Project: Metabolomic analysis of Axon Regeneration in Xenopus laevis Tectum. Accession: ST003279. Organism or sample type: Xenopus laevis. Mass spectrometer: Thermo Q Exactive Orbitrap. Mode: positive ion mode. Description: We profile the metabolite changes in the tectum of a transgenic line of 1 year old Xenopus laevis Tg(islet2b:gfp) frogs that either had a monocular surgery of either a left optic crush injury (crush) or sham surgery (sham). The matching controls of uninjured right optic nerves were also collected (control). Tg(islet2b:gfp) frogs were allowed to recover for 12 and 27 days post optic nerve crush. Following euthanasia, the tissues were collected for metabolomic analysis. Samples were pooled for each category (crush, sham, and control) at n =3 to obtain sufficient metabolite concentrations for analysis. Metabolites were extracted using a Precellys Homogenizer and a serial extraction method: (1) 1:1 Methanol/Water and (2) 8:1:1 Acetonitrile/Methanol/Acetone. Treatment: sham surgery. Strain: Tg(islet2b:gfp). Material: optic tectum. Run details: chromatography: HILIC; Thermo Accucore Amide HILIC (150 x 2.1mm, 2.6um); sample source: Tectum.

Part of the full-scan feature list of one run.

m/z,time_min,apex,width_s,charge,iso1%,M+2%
497.2343,0.74,2.7e5,5,-,-,-
615.3251,0.74,2.6e5,5,1,21,-
101.1075,0.74,2.6e5,5,-,-,-
499.2207,0.74,2.6e5,4,-,-,-
330.3144,0.74,2.5e5,5,-,-,-
340.3200,0.74,2.4e5,6,-,-,-
659.3514,0.74,2.4e5,6,1,30,-
280.2991,0.74,2.3e5,7,-,-,-
338.2597,0.74,2.3e5,6,-,-,-
202.1796,0.74,2.3e5,5,-,-,-
208.1174,0.74,2.3e5,6,-,-,-
313.3201,0.74,2.3e5,7,-,-,-
233.0779,0.74,2.3e5,5,-,-,-
374.3405,0.74,2.2e5,6,-,-,-
228.2316,0.74,2.1e5,5,-,-,-
215.1248,0.74,2.1e5,5,-,-,-
132.0030,0.74,2.1e5,6,-,-,-
302.2833,0.74,2.1e5,4,-,-,-
541.2604,0.74,2.1e5,5,-,-,-
146.9800,0.74,2.1e5,5,-,-,-
254.2834,0.74,2.0e5,7,-,-,-
158.1536,0.74,2.0e5,6,-,-,-
102.0552,0.74,2.0e5,5,-,-,-
160.1328,0.74,2.0e5,7,-,-,-
299.3049,0.74,2.0e5,4,-,-,-
144.1379,0.74,2.0e5,5,-,-,-
97.0763,0.74,2.0e5,6,-,-,-
312.3615,0.74,1.9e5,7,-,-,-
200.2003,0.74,1.9e5,5,-,-,-
188.1640,0.74,1.9e5,6,-,-,-
91.0544,0.74,1.9e5,7,-,-,-
368.3512,0.74,1.8e5,7,-,-,-
443.3327,0.74,1.8e5,3,-,-,-
270.3146,0.74,1.8e5,7,-,-,-
773.4429,0.74,1.7e5,5,-,-,-
129.1385,0.74,1.7e5,4,-,-,-
94.0654,0.74,1.7e5,8,-,-,-
183.1488,0.74,1.7e5,5,-,-,-
186.1848,0.74,1.7e5,5,-,-,-
400.3045,0.74,1.7e5,5,-,-,-
195.1223,0.74,1.6e5,5,-,-,-
150.1274,0.74,1.6e5,5,-,-,-
483.1641,0.74,1.6e5,3,-,-,-
214.2160,0.74,1.6e5,7,-,-,-
172.1691,0.74,1.6e5,5,-,-,-
115.1230,0.74,1.5e5,6,-,-,-
242.2470,0.74,1.5e5,7,-,-,-
669.4159,0.74,1.5e5,6,-,-,-
342.1007,0.74,1.5e5,5,-,-,-
258.2783,0.74,1.4e5,7,-,-,-
127.1228,0.74,1.4e5,7,-,-,-
434.2654,0.74,1.3e5,7,-,-,-
462.2967,0.74,1.3e5,6,-,-,-
272.2938,0.74,1.3e5,6,-,-,-
388.3926,0.74,1.3e5,8,-,-,-
255.1560,0.74,1.3e5,6,-,-,-
271.2736,0.74,1.2e5,6,-,-,-
398.2400,0.74,1.2e5,5,-,-,-
268.2109,0.74,1.2e5,6,-,-,-
439.2206,0.74,1.2e5,6,-,-,-
429.3173,0.74,1.2e5,5,-,-,-
730.4200,0.74,1.2e5,6,-,-,-
336.2733,0.74,1.1e5,6,-,-,-
405.2598,0.74,1.1e5,5,-,-,-
425.2860,0.74,1.1e5,6,-,-,-
708.5089,0.74,1.0e5,7,-,-,-
140.0678,0.74,1.0e5,5,-,-,-
501.2176,0.74,1.0e5,6,-,-,-
222.1693,0.74,9.9e4,6,-,-,-
148.0964,0.74,9.4e4,8,-,-,-
713.4419,0.74,9.4e4,6,-,-,-
240.9664,0.74,9.3e4,6,-,-,-
165.1382,0.74,9.2e4,6,-,-,-
90.0917,0.74,8.8e4,5,-,-,-
136.1118,0.74,8.7e4,4,-,-,-
461.3469,0.74,8.4e4,3,-,-,-
453.1657,0.76,2.3e5,4,-,-,-
487.3587,0.76,1.7e5,4,-,-,-
437.1917,0.76,1.3e5,4,-,-,-
473.3431,0.76,9.9e4,4,-,-,-
95.0607,0.88,1.2e6,4,-,-,-
421.3159,0.88,1.1e6,4,1,24,-
87.1002,0.88,1.0e6,4,-,-,-
360.3613,0.88,1.0e6,4,1,28,-
279.0925,0.88,1.0e6,4,1,18,-
263.0881,0.88,9.6e5,4,1,19,-
233.2006,0.88,8.5e5,4,1,16,-
305.1561,0.88,8.1e5,4,1,11,-
318.2912,0.88,7.7e5,4,1,22,35
353.1442,0.88,7.5e5,4,1,30,-
344.2268,0.88,6.4e5,4,-,-,-
261.1301,0.88,6.4e5,4,1,10,-
81.0452,0.88,6.4e5,4,-,-,-
349.1821,0.88,6.4e5,4,1,16,-
432.2367,0.88,6.3e5,5,1,27,-
398.2402,0.88,6.1e5,4,1,16,-
203.1749,0.88,6.0e5,4,1,8,-
346.3093,0.88,5.7e5,4,1,21,-
460.2678,0.88,5.7e5,5,1,30,-
103.0949,0.88,5.5e5,4,-,-,-
